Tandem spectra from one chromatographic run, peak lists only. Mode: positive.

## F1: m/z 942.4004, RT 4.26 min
m/z 942.4067 -> I=100; 195.0349 -> I=26; 748.4077 -> I=17; 911.2977 -> I=6; 748.3796 -> I=6; 195.0559 -> I=3; 116.9675 -> I=2

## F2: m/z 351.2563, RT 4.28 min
m/z 351.2561 -> I=100; 293.0087 -> I=33; 232.9784 -> I=15; 195.0327 -> I=14; 232.9917 -> I=6; 146.8712 -> I=5; 291.0381 -> I=3; 59.0643 -> I=3; 195.0423 -> I=3; 195.0590 -> I=3

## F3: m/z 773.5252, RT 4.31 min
m/z 184.0728 -> I=100; 579.4486 -> I=68; 737.4360 -> I=12; 661.3140 -> I=11; 713.3440 -> I=8; 579.4765 -> I=7; 185.0746 -> I=7; 195.0398 -> I=4

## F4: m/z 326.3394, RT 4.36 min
m/z 326.3406 -> I=100; 132.1137 -> I=4; 225.0820 -> I=3; 309.2232 -> I=3; 195.0334 -> I=1; 67.0534 -> I=1; 57.0818 -> I=1

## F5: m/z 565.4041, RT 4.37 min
m/z 371.0547 -> I=100; 195.0358 -> I=22; 329.0076 -> I=11; 565.4034 -> I=10; 310.9986 -> I=4; 116.9682 -> I=4; 268.9494 -> I=3

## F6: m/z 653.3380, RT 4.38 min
m/z 653.3452 -> I=100; 339.1711 -> I=22; 283.1101 -> I=12; 369.1812 -> I=8; 597.2919 -> I=8; 227.0428 -> I=3; 195.0344 -> I=3

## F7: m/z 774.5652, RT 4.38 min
m/z 774.5592 -> I=100; 756.5540 -> I=52; 184.0733 -> I=23

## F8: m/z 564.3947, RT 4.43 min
m/z 564.3916 -> I=100; 371.0508 -> I=33; 547.3377 -> I=25; 195.0379 -> I=21; 372.0647 -> I=16; 196.0411 -> I=10; 377.0787 -> I=7; 193.0222 -> I=7; 504.0293 -> I=5; 116.9669 -> I=5; 133.0883 -> I=3; 370.0338 -> I=2; 89.0611 -> I=1

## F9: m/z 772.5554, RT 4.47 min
m/z 772.5503 -> I=100; 184.0732 -> I=15; 653.3989 -> I=5; 416.1910 -> I=5; 623.3940 -> I=4; 561.5027 -> I=4; 668.2797 -> I=3; 713.4188 -> I=2; 652.4050 -> I=2; 770.0554 -> I=2; 543.4911 -> I=2; 712.4726 -> I=2; 668.2958 -> I=1; 476.2588 -> I=1; 417.1973 -> I=1; 355.3047 -> I=1; 271.2432 -> I=1; 285.2581 -> I=1

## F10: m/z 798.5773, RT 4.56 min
m/z 798.5663 -> I=100; 780.5488 -> I=19; 184.0725 -> I=17; 219.1761 -> I=2; 780.5810 -> I=1; 615.5124 -> I=1

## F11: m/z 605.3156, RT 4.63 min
m/z 605.3151 -> I=100; 217.0172 -> I=40; 411.0468 -> I=40; 549.1172 -> I=9; 399.1541 -> I=5; 587.0508 -> I=4; 337.1917 -> I=3; 587.0680 -> I=2; 225.0641 -> I=2; 279.1194 -> I=1; 484.9428 -> I=1; 484.9832 -> I=1

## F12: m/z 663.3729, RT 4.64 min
m/z 663.3669 -> I=100; 621.3060 -> I=62; 184.0727 -> I=45; 510.1959 -> I=25; 59.0689 -> I=24; 195.0434 -> I=23; 469.0576 -> I=23; 622.3348 -> I=21; 605.3118 -> I=20; 542.9605 -> I=19; 509.1838 -> I=19; 427.0054 -> I=17; 453.1266 -> I=12; 279.1192 -> I=9; 622.2891 -> I=7; 335.1833 -> I=5

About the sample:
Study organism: Homo sapiens/Rattus norvegicus
Method: QTOF positive mode
Dataset: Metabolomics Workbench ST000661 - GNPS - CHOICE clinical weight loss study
